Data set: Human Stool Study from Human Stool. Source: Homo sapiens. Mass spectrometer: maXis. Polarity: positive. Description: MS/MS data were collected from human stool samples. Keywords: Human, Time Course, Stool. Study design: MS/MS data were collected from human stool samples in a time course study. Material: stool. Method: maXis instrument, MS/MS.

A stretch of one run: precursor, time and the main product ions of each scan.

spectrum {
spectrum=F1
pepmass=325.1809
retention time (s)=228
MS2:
[122.0621:2]
[124.0757:3]
[126.0930:12]
[127.0950:2]
[136.0776:64]
[137.0280:3]
[137.0623:6]
[137.0790:8]
[138.0901:1]
[160.0840:1]
[164.0728:100]
[165.0580:7]
[165.0753:8]
[166.0525:2]
[166.0833:2]
[178.1276:1]
[179.0916:1]
[179.1259:1]
[182.0837:21]
[183.0837:2]
[217.1280:2]
[222.1127:2]
[248.0957:1]
[250.1077:2]
[267.0657:2]
[292.1196:1]
[310.0611:1]
[323.2026:1]
}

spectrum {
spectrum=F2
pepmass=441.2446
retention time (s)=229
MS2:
[120.0802:4]
[126.0925:3]
[129.1025:4]
[136.0779:4]
[159.0925:4]
[183.1509:3]
[185.1664:5]
[187.1458:4]
[195.1168:3]
[210.1077:3]
[211.1457:4]
[213.0824:3]
[229.1572:30]
[230.1585:6]
[235.1123:3]
[239.1070:3]
[242.1204:3]
[243.1276:25]
[244.1344:7]
[298.1497:6]
[299.1243:3]
[299.1327:3]
[314.1766:3]
[316.1587:100]
[317.1613:21]
[318.1609:4]
[439.2436:4]
[441.2397:7]
}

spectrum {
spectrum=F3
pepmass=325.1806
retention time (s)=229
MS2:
[98.0980:3]
[108.0817:5]
[120.0814:3]
[121.0652:3]
[122.0630:3]
[124.0769:3]
[126.0927:32]
[136.0771:100]
[137.0623:19]
[138.0599:3]
[146.0615:4]
[154.0904:4]
[164.0730:77]
[165.0020:4]
[165.0558:13]
[166.0917:3]
[182.0840:36]
[183.0862:6]
[194.1196:3]
[200.0924:3]
[205.0727:3]
[208.1072:3]
[222.1148:8]
[245.1184:3]
[250.1100:8]
[264.1243:3]
[274.1123:5]
[283.1638:3]
}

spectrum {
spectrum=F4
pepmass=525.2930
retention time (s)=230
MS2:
[116.0738:6]
[120.0816:4]
[132.1015:5]
[133.0683:5]
[136.0782:14]
[137.0611:4]
[148.1127:4]
[152.0727:4]
[187.1095:5]
[201.1243:5]
[206.0805:5]
[211.1515:5]
[220.1086:4]
[223.1098:4]
[229.1219:6]
[235.1179:6]
[243.1457:4]
[245.1255:4]
[249.1613:6]
[278.0917:4]
[279.1386:5]
[293.1183:5]
[317.1242:4]
[377.1490:4]
[407.1297:4]
[412.1822:8]
[523.2565:5]
[525.2925:100]
}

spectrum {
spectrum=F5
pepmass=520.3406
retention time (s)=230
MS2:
[120.0825:46]
[129.1020:66]
[133.0878:43]
[136.0767:100]
[137.0591:28]
[148.0764:31]
[159.0880:36]
[177.1111:28]
[201.1229:58]
[211.1081:45]
[218.0894:29]
[219.1443:28]
[227.1125:28]
[229.1528:29]
[247.1153:36]
[261.1413:37]
[265.1202:40]
[266.1351:28]
[272.1766:28]
[291.1288:32]
[293.1221:34]
[310.1053:33]
[316.1262:31]
[336.1147:29]
[340.1906:28]
[368.1618:34]
[392.1164:43]
[517.2457:34]
}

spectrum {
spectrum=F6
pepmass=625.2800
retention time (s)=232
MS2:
[120.0815:23]
[164.0730:16]
[180.1026:22]
[182.0831:21]
[197.1283:26]
[199.1079:23]
[200.1401:16]
[213.1317:18]
[215.1422:30]
[216.1039:17]
[227.1062:18]
[229.1206:21]
[237.1206:18]
[261.1515:31]
[262.1519:16]
[297.1407:20]
[305.1421:43]
[319.1686:18]
[323.1501:92]
[324.1512:24]
[401.2085:16]
[408.1785:16]
[494.1702:18]
[622.0405:66]
[622.2246:17]
[623.0367:28]
[623.3094:29]
[625.2776:100]
}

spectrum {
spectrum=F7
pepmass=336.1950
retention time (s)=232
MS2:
[94.0680:18]
[110.0610:18]
[110.0747:18]
[116.0700:22]
[120.0816:100]
[124.0772:24]
[125.0586:22]
[129.0645:15]
[134.0623:24]
[135.0670:20]
[136.0740:28]
[137.0642:14]
[143.1190:93]
[144.1229:15]
[148.0765:94]
[149.0775:21]
[150.0587:15]
[165.0750:19]
[166.0900:68]
[171.1142:16]
[176.0747:20]
[180.1002:14]
[192.0755:15]
[194.0840:70]
[196.0988:33]
[206.0864:17]
[219.1527:16]
[289.1602:16]
}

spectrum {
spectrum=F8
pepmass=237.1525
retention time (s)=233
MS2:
[91.0564:30]
[105.0740:32]
[111.0822:18]
[120.0845:19]
[123.0463:21]
[123.0820:18]
[133.0709:17]
[133.1050:18]
[134.0600:19]
[135.0816:62]
[137.0636:27]
[137.0970:19]
[142.0792:26]
[143.0863:28]
[145.0685:23]
[145.1037:18]
[150.0623:18]
[155.0634:19]
[159.1170:33]
[160.0931:20]
[161.0958:29]
[164.0650:18]
[173.0583:18]
[175.1149:22]
[175.1482:21]
[179.1089:100]
[185.1054:17]
[192.1073:17]
}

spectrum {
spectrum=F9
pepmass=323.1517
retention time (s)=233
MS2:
[95.0498:25]
[120.0834:28]
[121.0665:21]
[126.0940:35]
[133.0692:27]
[134.0989:21]
[136.0772:100]
[139.0376:25]
[150.0888:20]
[156.0755:19]
[161.0602:23]
[163.1234:20]
[164.0738:80]
[166.0901:23]
[167.1208:28]
[182.0872:36]
[187.0946:20]
[202.0999:22]
[204.1416:44]
[208.1398:29]
[217.0853:32]
[223.1509:30]
[225.1039:19]
[234.0779:24]
[280.1201:25]
[305.1462:52]
[321.1866:26]
[323.1528:23]
}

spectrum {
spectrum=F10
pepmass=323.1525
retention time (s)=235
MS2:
[121.0683:13]
[136.0770:46]
[143.1222:14]
[147.1187:15]
[164.0737:59]
[166.0881:22]
[174.0998:16]
[175.0361:13]
[179.1144:16]
[179.1335:14]
[180.1045:18]
[182.0803:34]
[204.1435:100]
[205.1427:27]
[210.1122:14]
[222.1508:53]
[223.1499:19]
[227.1038:15]
[228.1686:17]
[231.1347:15]
[250.0945:17]
[259.1065:15]
[261.1249:13]
[263.1658:25]
[264.1656:16]
[276.1681:15]
[279.1344:39]
[297.1372:22]
}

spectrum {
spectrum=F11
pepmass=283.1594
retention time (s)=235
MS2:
[91.0568:4]
[95.0856:6]
[105.0725:11]
[107.0886:7]
[108.0459:7]
[115.0770:8]
[119.0878:35]
[121.0678:6]
[121.1036:14]
[129.0733:4]
[133.1048:10]
[144.0966:8]
[145.1023:4]
[156.0146:6]
[157.1049:6]
[159.1195:100]
[160.1219:7]
[161.0980:4]
[161.1361:17]
[163.1144:23]
[175.1136:5]
[175.1486:9]
[179.1123:4]
[180.0836:4]
[185.1347:5]
[189.1316:6]
[203.1461:23]
[221.1556:9]
}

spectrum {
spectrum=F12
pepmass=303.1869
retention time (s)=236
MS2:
[93.0713:2]
[105.0717:6]
[107.0880:4]
[115.0779:12]
[119.0882:39]
[120.0902:3]
[121.1031:11]
[123.0826:2]
[129.0729:2]
[131.0877:3]
[133.1030:4]
[143.0886:2]
[144.0957:5]
[145.1027:5]
[157.1042:2]
[159.1202:100]
[160.1233:13]
[161.1350:18]
[162.1392:3]
[163.1145:11]
[175.1514:6]
[179.1098:3]
[185.1355:5]
[189.1301:6]
[203.1468:33]
[204.1501:5]
[221.1580:7]
[231.1422:3]
}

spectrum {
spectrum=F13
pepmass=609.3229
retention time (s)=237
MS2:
[115.0781:7]
[116.0816:4]
[136.0762:2]
[159.1201:7]
[160.1232:2]
[182.0852:4]
[203.1465:18]
[204.1497:18]
[205.1543:4]
[221.1586:7]
[222.1624:9]
[223.1640:3]
[239.1677:2]
[249.1534:4]
[250.1526:3]
[263.1091:2]
[263.1670:2]
[267.1635:3]
[287.1398:2]
[304.1822:2]
[305.1068:3]
[305.1892:2]
[306.1427:2]
[307.1524:2]
[308.1102:2]
[309.1364:4]
[309.1720:2]
[609.3224:100]
}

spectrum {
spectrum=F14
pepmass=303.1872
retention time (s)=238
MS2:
[105.0731:6]
[107.0879:5]
[108.0923:3]
[115.0783:12]
[119.0881:50]
[120.0898:4]
[121.1034:14]
[131.0883:3]
[133.1044:5]
[143.0884:4]
[144.0948:4]
[145.1044:4]
[157.1034:4]
[159.1200:100]
[160.1230:17]
[161.1352:22]
[163.1147:16]
[175.1509:8]
[179.1077:4]
[180.1078:6]
[185.1345:7]
[189.1301:5]
[203.1467:36]
[204.1496:7]
[221.1586:11]
[222.1587:3]
[231.1430:4]
[242.0606:4]
}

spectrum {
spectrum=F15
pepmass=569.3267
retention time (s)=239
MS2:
[102.0540:4]
[120.0822:5]
[130.0873:4]
[136.0788:3]
[152.0777:3]
[155.0738:4]
[159.0907:4]
[168.1070:4]
[173.0958:4]
[180.1078:4]
[183.1517:4]
[185.1694:5]
[197.1375:3]
[199.1844:5]
[213.1613:4]
[226.1122:3]
[227.1808:5]
[231.1015:12]
[232.1028:4]
[235.0917:4]
[245.1178:10]
[246.1183:3]
[249.1271:3]
[275.0981:3]
[299.1393:3]
[566.2986:3]
[567.3117:3]
[569.3277:100]
}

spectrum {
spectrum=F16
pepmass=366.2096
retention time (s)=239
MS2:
[112.0796:8]
[120.0835:28]
[128.0747:6]
[128.1093:14]
[133.0662:8]
[137.0654:6]
[146.0480:6]
[151.1275:7]
[163.0801:6]
[166.0888:15]
[173.1312:100]
[174.1362:10]
[181.0499:6]
[186.0993:6]
[187.1105:6]
[188.0728:13]
[190.0915:11]
[192.1101:7]
[193.0980:6]
[199.1181:7]
[201.1256:7]
[207.1166:10]
[214.1249:7]
[239.1440:7]
[257.1289:7]
[267.1142:11]
[364.1648:9]
[364.2372:10]
}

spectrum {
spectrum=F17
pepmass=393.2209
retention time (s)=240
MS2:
[103.0568:20]
[105.0715:23]
[116.0720:23]
[120.0813:75]
[130.0913:22]
[133.0676:62]
[141.1070:20]
[146.0628:19]
[155.0860:25]
[155.1200:31]
[166.0892:31]
[171.0986:19]
[180.1030:20]
[191.0373:100]
[192.0413:20]
[194.0311:20]
[199.1123:21]
[200.1445:45]
[206.0840:19]
[217.1028:21]
[228.1376:21]
[229.1422:21]
[234.0828:19]
[237.0432:28]
[333.1474:20]
[373.1197:20]
[376.1692:20]
[393.2169:26]
}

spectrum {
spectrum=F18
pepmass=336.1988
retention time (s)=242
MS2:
[103.0586:26]
[110.1020:11]
[120.0832:88]
[129.0715:10]
[136.0772:17]
[139.0406:14]
[143.0823:11]
[143.1207:100]
[160.0744:10]
[166.0881:51]
[168.1012:13]
[171.1095:10]
[180.1086:12]
[183.0815:11]
[195.1168:12]
[195.1529:10]
[196.1022:10]
[198.0672:11]
[198.0915:10]
[199.0854:12]
[201.1324:10]
[214.1090:15]
[217.0556:11]
[229.0373:11]
[237.0921:11]
[246.0781:17]
[260.1328:12]
[318.1357:10]
}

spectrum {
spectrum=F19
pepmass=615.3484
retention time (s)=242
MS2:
[98.1007:11]
[136.0778:12]
[155.0756:20]
[157.0998:34]
[157.1326:12]
[166.0912:16]
[167.0855:65]
[173.1335:18]
[185.0947:85]
[186.0986:13]
[187.0745:21]
[187.0954:12]
[201.1275:61]
[203.1418:31]
[215.1439:11]
[229.1217:32]
[229.1565:11]
[280.1717:28]
[298.1804:36]
[325.1653:11]
[326.1754:13]
[341.1275:13]
[369.2239:18]
[387.2326:100]
[388.2339:21]
[395.2040:16]
[413.2087:15]
[508.2745:11]
}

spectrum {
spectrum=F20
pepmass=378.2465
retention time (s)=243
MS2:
[103.0583:11]
[120.0830:100]
[121.0872:16]
[130.0864:13]
[131.0545:8]
[136.0798:12]
[139.0385:13]
[156.0783:9]
[159.0914:11]
[163.0446:8]
[166.0899:27]
[173.0632:10]
[180.1055:31]
[185.1680:92]
[186.1723:15]
[213.1660:12]
[219.1527:15]
[220.1555:10]
[222.1395:9]
[229.1581:10]
[232.0970:8]
[265.1639:13]
[276.1232:8]
[279.1745:15]
[285.1251:10]
[296.1319:9]
[360.1183:10]
[362.2115:9]
}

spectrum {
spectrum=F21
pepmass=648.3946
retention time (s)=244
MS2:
[111.0477:16]
[120.0828:24]
[125.0643:23]
[129.0589:15]
[131.0753:18]
[133.0890:100]
[155.0748:61]
[157.0961:16]
[172.0745:16]
[173.0851:26]
[175.1015:15]
[177.1169:68]
[180.1046:21]
[199.1019:32]
[217.1155:18]
[233.1587:18]
[239.1551:24]
[243.1301:24]
[249.1260:16]
[261.1444:20]
[287.1507:21]
[331.1830:24]
[354.1725:17]
[358.1806:15]
[419.1377:16]
[631.3683:44]
[633.3858:16]
[646.3289:17]
}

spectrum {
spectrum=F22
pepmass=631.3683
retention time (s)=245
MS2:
[99.0449:23]
[111.0492:24]
[120.0852:26]
[133.0888:52]
[137.0615:26]
[139.0384:26]
[155.0765:34]
[173.0831:27]
[173.1366:23]
[177.1124:20]
[187.1467:28]
[195.1268:24]
[201.1289:39]
[213.1658:27]
[215.1436:35]
[217.1086:26]
[229.1232:20]
[240.1413:22]
[243.1280:26]
[245.1322:21]
[247.1208:27]
[250.1300:20]
[266.1553:26]
[269.1616:23]
[325.1461:22]
[327.1126:20]
[628.2864:22]
[629.3269:100]
}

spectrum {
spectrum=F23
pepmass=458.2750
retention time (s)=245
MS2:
[120.0826:19]
[122.1009:17]
[134.0625:59]
[136.0780:26]
[136.1147:31]
[147.0470:14]
[152.0741:100]
[153.0816:16]
[154.0901:17]
[176.0709:17]
[180.1047:31]
[181.0613:15]
[182.1204:83]
[183.1206:17]
[187.1115:17]
[201.1292:22]
[229.1240:21]
[229.1587:16]
[231.1180:17]
[247.1849:19]
[261.1975:15]
[285.1253:24]
[307.2080:36]
[308.2063:14]
[315.1762:14]
[332.2288:30]
[415.3046:36]
[442.2007:14]
}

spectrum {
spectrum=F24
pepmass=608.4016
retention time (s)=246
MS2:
[120.0846:21]
[131.0735:19]
[133.0896:100]
[134.0917:11]
[136.0790:10]
[142.0901:14]
[148.0771:13]
[155.0710:9]
[164.0726:14]
[175.1051:16]
[177.1158:67]
[178.1164:12]
[180.1050:23]
[182.0847:26]
[215.1380:17]
[221.1406:16]
[231.1199:9]
[265.1692:13]
[279.1386:10]
[287.1461:22]
[297.1324:11]
[302.1139:10]
[303.1347:9]
[323.1632:10]
[327.2139:11]
[591.3740:23]
[592.3753:14]
[608.4045:12]
}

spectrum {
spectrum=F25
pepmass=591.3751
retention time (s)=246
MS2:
[120.0846:29]
[127.0840:17]
[129.1069:15]
[133.0898:100]
[136.0812:16]
[153.0612:16]
[163.0987:14]
[169.1310:14]
[177.1160:55]
[180.1056:36]
[181.0558:18]
[187.0924:15]
[201.1261:23]
[202.1291:16]
[215.1427:20]
[221.1410:21]
[242.1524:15]
[245.1485:17]
[250.0987:16]
[255.1681:15]
[256.1351:15]
[263.1069:14]
[263.1476:16]
[265.1770:16]
[323.1247:16]
[393.1389:14]
[403.2142:15]
[428.1635:16]
}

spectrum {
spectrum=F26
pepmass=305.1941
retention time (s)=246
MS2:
[109.0868:3]
[110.0990:5]
[119.0871:7]
[120.0841:8]
[121.0910:16]
[122.0957:4]
[126.0924:6]
[134.0975:5]
[136.0783:6]
[136.1157:3]
[138.0931:14]
[139.1003:3]
[142.0900:3]
[143.0869:3]
[148.0800:4]
[149.0624:3]
[150.0916:3]
[152.0736:3]
[159.1190:13]
[160.1241:6]
[161.1367:3]
[162.0945:7]
[164.0724:5]
[180.1057:100]
[181.1094:16]
[191.0829:3]
[203.1464:3]
[243.1224:3]
}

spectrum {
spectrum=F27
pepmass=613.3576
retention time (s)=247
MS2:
[130.0756:4]
[139.0458:5]
[147.1158:4]
[155.0742:12]
[163.0417:6]
[180.1056:12]
[199.1098:4]
[203.1481:4]
[215.1064:4]
[215.1406:4]
[229.1596:4]
[249.1585:6]
[279.1429:8]
[283.1114:5]
[284.1096:4]
[287.1446:5]
[288.1511:6]
[292.1014:10]
[295.1552:5]
[307.1258:5]
[328.1723:5]
[355.1553:4]
[356.1980:4]
[610.3304:7]
[611.2228:5]
[611.3123:4]
[611.3279:6]
[613.3569:100]
}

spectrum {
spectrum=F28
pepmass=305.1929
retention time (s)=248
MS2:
[97.0643:3]
[105.0730:5]
[110.0998:3]
[116.0778:3]
[119.0863:6]
[120.0836:9]
[121.0926:12]
[122.0914:3]
[123.0463:3]
[126.0917:4]
[134.0990:3]
[135.1073:3]
[136.0775:4]
[136.1155:4]
[138.0944:17]
[148.0771:4]
[159.1193:12]
[162.0950:8]
[162.1359:3]
[164.0759:4]
[171.0928:3]
[175.0992:3]
[180.1062:100]
[181.1100:14]
[189.0596:4]
[203.1474:3]
[204.1503:3]
[215.0795:3]
}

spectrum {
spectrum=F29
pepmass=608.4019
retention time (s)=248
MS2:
[120.0876:66]
[129.1054:52]
[136.0815:50]
[142.0901:64]
[148.0798:56]
[150.0570:41]
[159.0983:48]
[163.0407:38]
[164.0791:52]
[180.1057:49]
[182.0864:53]
[201.1296:47]
[215.1437:57]
[245.1215:89]
[249.1619:42]
[277.1557:42]
[287.1472:100]
[303.1431:38]
[311.1519:40]
[315.1728:44]
[327.1413:44]
[329.0869:38]
[342.2173:43]
[413.1436:42]
[452.2236:41]
[457.1967:38]
[606.2452:44]
[606.2895:57]
}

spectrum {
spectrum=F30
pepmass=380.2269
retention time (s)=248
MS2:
[103.0580:11]
[108.0824:6]
[120.0840:100]
[121.0858:12]
[132.1064:5]
[148.0708:5]
[152.0756:4]
[170.0785:4]
[176.1119:9]
[180.1057:6]
[185.1630:4]
[186.0952:8]
[187.1501:6]
[193.0472:4]
[208.1030:4]
[211.1143:5]
[214.0907:5]
[215.1399:6]
[219.1546:23]
[220.1530:6]
[221.1324:7]
[233.1532:8]
[236.0934:4]
[244.1062:4]
[279.1786:7]
[300.1389:4]
[378.2336:4]
[380.2267:6]
}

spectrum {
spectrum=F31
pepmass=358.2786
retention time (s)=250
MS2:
[110.0622:33]
[126.0944:33]
[130.0894:45]
[136.0776:47]
[147.0474:29]
[147.1160:31]
[150.0389:33]
[168.1044:34]
[177.0964:41]
[179.0947:29]
[180.0672:32]
[196.1029:62]
[197.1029:100]
[199.0826:38]
[199.1859:67]
[201.1150:34]
[213.0975:40]
[221.1029:30]
[223.1125:32]
[233.0779:31]
[244.1331:31]
[245.1935:52]
[254.1253:31]
[261.1280:38]
[297.1008:30]
[335.1659:29]
[340.1227:31]
[356.1689:31]
}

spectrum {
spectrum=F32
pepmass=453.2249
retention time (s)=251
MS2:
[122.0625:5]
[130.0679:19]
[132.0823:7]
[134.0641:4]
[144.0836:8]
[150.0584:100]
[151.0621:8]
[152.0734:18]
[157.0800:5]
[159.0945:18]
[170.0644:4]
[180.1078:5]
[185.0755:8]
[249.1100:9]
[263.1239:13]
[275.1248:6]
[281.1354:43]
[282.1361:6]
[287.1452:25]
[288.1465:6]
[290.1353:7]
[291.1224:4]
[301.1039:7]
[304.1710:16]
[318.1313:5]
[319.1152:7]
[336.1429:5]
[418.1957:4]
}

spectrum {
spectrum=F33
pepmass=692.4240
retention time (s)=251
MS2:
[99.0478:16]
[111.0462:12]
[125.0610:18]
[126.0920:9]
[127.0422:10]
[129.0580:12]
[131.0729:13]
[133.0890:100]
[137.0618:19]
[155.0737:56]
[164.0749:9]
[173.0867:25]
[175.0981:13]
[177.1162:47]
[195.1265:13]
[199.1022:18]
[221.1417:15]
[243.1298:11]
[245.1266:9]
[261.1374:15]
[287.1554:17]
[305.1667:17]
[349.1925:12]
[393.2233:14]
[675.3991:49]
[676.3961:22]
[690.2963:9]
[692.4216:25]
}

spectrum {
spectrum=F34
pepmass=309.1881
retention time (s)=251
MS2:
[96.0480:18]
[108.0829:9]
[110.0624:8]
[123.0462:16]
[124.0786:14]
[126.0946:14]
[136.0796:83]
[137.0829:19]
[138.0947:39]
[139.0993:12]
[142.0728:9]
[148.0815:9]
[149.0602:9]
[152.0752:16]
[164.0731:100]
[165.0773:9]
[166.0893:39]
[168.1036:9]
[168.1446:10]
[182.0852:12]
[189.0642:9]
[249.1310:9]
[261.1081:60]
[261.1396:9]
[262.1165:19]
[263.0913:9]
[291.1821:16]
[309.1892:26]
}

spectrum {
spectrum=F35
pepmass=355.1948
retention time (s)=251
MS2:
[122.0644:4]
[123.0473:3]
[126.0940:6]
[136.0788:17]
[137.0832:5]
[138.0593:12]
[139.0610:3]
[140.0864:5]
[148.1159:4]
[152.0758:4]
[161.0727:3]
[163.1239:5]
[164.0752:4]
[166.0539:6]
[170.0873:3]
[180.0693:23]
[181.0733:3]
[184.0657:4]
[192.1164:8]
[193.1141:3]
[196.1014:100]
[197.1048:12]
[198.0807:19]
[199.0827:4]
[199.1851:8]
[212.0980:6]
[335.1601:3]
[353.1996:5]
}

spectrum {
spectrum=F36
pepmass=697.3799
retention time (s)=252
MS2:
[111.0485:1]
[116.0703:1]
[133.0864:1]
[136.0793:2]
[141.0582:1]
[147.0810:1]
[155.0706:1]
[164.0726:1]
[180.1065:1]
[182.0841:2]
[185.1700:1]
[201.1220:1]
[211.1145:1]
[233.1011:1]
[284.1681:1]
[306.1352:1]
[315.0932:1]
[327.1437:1]
[351.1722:1]
[434.2184:1]
[455.2312:1]
[492.1930:1]
[513.2911:1]
[536.7461:1]
[558.2214:1]
[694.3311:1]
[695.3241:1]
[697.3795:100]
}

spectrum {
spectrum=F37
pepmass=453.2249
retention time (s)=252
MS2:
[122.0627:7]
[130.0683:27]
[130.0915:5]
[134.0642:6]
[136.0787:5]
[144.0841:16]
[150.0584:100]
[151.0628:11]
[152.0737:25]
[157.0799:6]
[159.0954:22]
[169.0776:5]
[170.0624:5]
[180.1080:7]
[185.0752:6]
[249.1077:6]
[263.1231:22]
[273.1091:5]
[281.1351:48]
[282.1394:7]
[287.1458:25]
[290.1373:5]
[291.1209:5]
[301.1025:6]
[304.1710:12]
[318.1304:8]
[319.1146:6]
[336.1468:6]
}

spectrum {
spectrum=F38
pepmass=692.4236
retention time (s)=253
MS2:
[110.0720:25]
[116.0753:31]
[133.0894:79]
[136.0818:28]
[151.0504:22]
[159.0944:28]
[164.0741:46]
[177.1133:26]
[179.1019:23]
[180.1075:24]
[182.0866:100]
[195.1229:23]
[199.1026:33]
[201.1244:24]
[229.1599:22]
[244.1018:25]
[298.0842:22]
[305.1643:29]
[316.1673:21]
[334.1396:24]
[338.1721:24]
[347.1647:23]
[360.1597:22]
[361.1942:24]
[433.2457:23]
[557.2113:23]
[675.3812:29]
[690.3534:26]
}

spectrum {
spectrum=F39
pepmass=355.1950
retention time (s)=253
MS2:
[120.0816:4]
[126.0941:12]
[127.0996:3]
[130.0696:3]
[136.0799:16]
[137.0613:4]
[137.0841:4]
[138.0594:7]
[150.0386:4]
[152.0732:9]
[154.0832:4]
[159.0974:4]
[163.0499:4]
[166.0526:5]
[170.0847:3]
[180.0688:11]
[180.1072:4]
[192.1092:6]
[195.0906:4]
[195.1519:4]
[196.1017:100]
[197.1035:9]
[198.0813:14]
[212.0961:5]
[214.0609:4]
[255.1478:3]
[268.0960:3]
[353.2169:4]
}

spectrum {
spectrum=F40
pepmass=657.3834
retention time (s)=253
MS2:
[120.0813:1]
[129.1051:1]
[136.0818:1]
[159.0961:1]
[164.0733:2]
[180.1060:2]
[181.0988:1]
[182.0846:4]
[183.0724:1]
[183.1118:1]
[215.1417:2]
[217.0952:1]
[229.1619:1]
[233.1683:1]
[274.1212:1]
[291.1769:1]
[308.1357:1]
[323.1600:1]
[333.1492:1]
[335.2089:1]
[347.1650:2]
[349.1208:1]
[351.1231:1]
[369.1566:1]
[654.2205:1]
[654.3490:2]
[655.3247:1]
[657.3831:100]
}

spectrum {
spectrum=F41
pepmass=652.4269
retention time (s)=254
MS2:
[116.0751:20]
[124.0789:22]
[130.0887:20]
[133.0883:100]
[136.0773:21]
[164.0739:33]
[164.0982:17]
[177.1167:64]
[180.1047:52]
[181.0984:18]
[182.0854:83]
[183.0840:22]
[204.0666:19]
[221.1427:29]
[229.1634:22]
[267.1424:28]
[290.1494:16]
[307.1717:27]
[318.1177:18]
[327.1488:17]
[331.1728:41]
[344.1716:20]
[347.1698:31]
[349.1799:17]
[466.1116:18]
[635.4055:21]
[650.2455:20]
[650.2750:18]
}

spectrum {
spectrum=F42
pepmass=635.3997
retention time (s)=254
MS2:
[120.0822:18]
[133.0875:17]
[140.0727:16]
[150.0560:13]
[164.0735:34]
[166.0910:26]
[182.0844:24]
[201.1281:20]
[229.1241:18]
[261.1321:13]
[287.1451:14]
[307.1697:13]
[309.1875:15]
[311.1441:58]
[312.1536:20]
[313.1619:21]
[315.1392:36]
[316.1467:19]
[337.1263:32]
[338.1340:13]
[339.1408:26]
[452.2283:100]
[453.2348:18]
[478.2090:25]
[479.2098:19]
[593.3040:20]
[619.2896:19]
[633.2738:14]
}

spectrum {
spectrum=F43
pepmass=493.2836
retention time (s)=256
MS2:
[120.0821:4]
[130.0894:5]
[136.0800:3]
[147.1115:3]
[180.1056:6]
[185.1346:4]
[214.1035:3]
[247.1245:3]
[263.1451:4]
[348.2054:4]
[349.1525:4]
[350.2574:5]
[368.2654:14]
[369.2669:6]
[395.2779:8]
[396.2506:4]
[396.2823:3]
[397.2920:5]
[414.2543:11]
[430.2635:5]
[431.2628:4]
[457.2649:4]
[458.2540:7]
[475.2729:100]
[476.2750:34]
[477.2772:10]
[491.2680:4]
[493.2817:7]
}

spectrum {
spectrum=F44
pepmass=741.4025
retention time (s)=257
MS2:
[116.0734:1]
[120.0826:1]
[133.0883:1]
[134.0947:1]
[139.0413:1]
[155.0757:1]
[164.0728:1]
[182.0870:1]
[235.1112:1]
[263.1075:1]
[269.1682:1]
[293.1958:1]
[299.1823:1]
[300.1513:1]
[305.1946:1]
[307.1779:1]
[327.2102:1]
[347.1702:1]
[360.1751:1]
[373.0943:1]
[412.2591:1]
[417.1868:1]
[423.1876:1]
[496.2805:1]
[579.2277:1]
[666.3088:1]
[739.3247:1]
[741.4048:100]
}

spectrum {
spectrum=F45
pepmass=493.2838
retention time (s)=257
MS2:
[110.0749:25]
[129.0999:19]
[132.0841:14]
[132.1033:16]
[133.0680:18]
[137.0609:12]
[143.1163:13]
[151.0421:14]
[163.0424:12]
[164.0712:15]
[180.1049:43]
[197.0910:14]
[206.0981:14]
[228.1391:13]
[256.1044:12]
[263.1419:28]
[270.1114:12]
[273.1251:15]
[305.1744:18]
[307.1309:13]
[327.1243:30]
[328.1284:14]
[368.2620:29]
[395.2771:14]
[450.2407:13]
[474.2393:17]
[475.2732:100]
[476.2740:32]
}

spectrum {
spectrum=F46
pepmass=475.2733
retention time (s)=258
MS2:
[118.0875:32]
[120.0824:54]
[124.0778:46]
[136.0782:53]
[150.0572:47]
[152.0726:51]
[154.0888:43]
[159.1225:41]
[176.0751:33]
[180.1045:100]
[187.1471:44]
[206.1195:31]
[215.1457:42]
[225.1050:34]
[229.1579:70]
[241.1312:30]
[257.1387:31]
[263.1436:63]
[264.1472:31]
[267.1161:46]
[285.1308:81]
[301.1581:44]
[337.1556:41]
[351.2094:40]
[424.2283:31]
[442.2448:64]
[460.3224:37]
[475.2785:58]
}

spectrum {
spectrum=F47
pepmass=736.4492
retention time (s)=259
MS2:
[120.0871:22]
[130.0901:31]
[133.0884:100]
[147.1147:23]
[155.0732:75]
[177.1142:33]
[180.1050:26]
[199.1018:25]
[205.1019:25]
[221.1455:22]
[229.1573:26]
[235.1125:25]
[243.1210:26]
[277.1242:23]
[305.1600:28]
[315.1418:26]
[341.1680:32]
[351.1832:22]
[377.1794:25]
[386.1005:24]
[397.1835:62]
[398.1961:32]
[489.1604:28]
[719.4277:55]
[733.3480:25]
[734.2424:23]
[734.3674:25]
[736.4536:27]
}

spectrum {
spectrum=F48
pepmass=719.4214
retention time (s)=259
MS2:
[111.0463:20]
[120.0846:21]
[127.0788:17]
[133.0885:27]
[141.0554:19]
[150.0553:64]
[155.0765:42]
[180.1054:29]
[181.0554:26]
[185.1687:18]
[190.0901:17]
[195.1148:20]
[196.0984:18]
[213.1646:19]
[240.1337:17]
[263.1403:18]
[316.1252:17]
[320.1630:30]
[351.1766:39]
[376.1589:28]
[382.1875:18]
[397.1853:82]
[398.1915:40]
[407.1937:22]
[409.1024:17]
[440.1397:45]
[441.1435:25]
[717.3791:100]
}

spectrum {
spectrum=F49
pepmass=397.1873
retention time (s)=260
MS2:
[91.0569:1]
[117.0730:6]
[118.0687:22]
[119.0713:2]
[130.0678:5]
[131.0757:7]
[132.0830:2]
[144.0842:8]
[146.0995:6]
[162.0950:4]
[164.0746:20]
[165.0770:2]
[172.0800:1]
[172.1156:1]
[190.0918:100]
[191.0940:12]
[192.0962:1]
[235.1135:3]
[247.1123:2]
[351.1813:96]
[351.7932:1]
[352.1826:26]
[353.1853:4]
[397.1849:9]
}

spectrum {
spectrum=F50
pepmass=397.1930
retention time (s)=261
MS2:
[91.0569:5]
[117.0728:17]
[118.0694:38]
[119.0709:5]
[130.0683:12]
[131.0759:14]
[132.0830:4]
[134.0991:2]
[136.0784:2]
[144.0842:18]
[145.0878:2]
[146.0997:15]
[162.0952:9]
[164.0747:48]
[165.0774:3]
[172.0792:3]
[172.1146:2]
[188.0743:2]
[190.0930:100]
[191.0941:26]
[192.0971:2]
[218.1212:2]
[235.1124:6]
[247.1130:4]
[351.1828:98]
[351.7961:4]
[352.1830:66]
[353.1845:8]
}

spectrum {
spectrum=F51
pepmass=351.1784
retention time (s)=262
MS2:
[107.0652:3]
[108.0822:5]
[110.0654:3]
[118.0665:4]
[126.0947:4]
[136.0774:14]
[137.0834:6]
[147.0914:3]
[150.0972:4]
[153.0732:3]
[162.0934:5]
[163.0863:3]
[164.0733:9]
[175.1263:7]
[176.1302:4]
[180.1057:4]
[190.0613:3]
[190.0910:13]
[191.0913:4]
[196.1008:100]
[197.1055:8]
[206.1145:3]
[209.1395:3]
[222.1139:3]
[223.1545:3]
[274.0528:3]
[331.2118:3]
[334.2196:4]
}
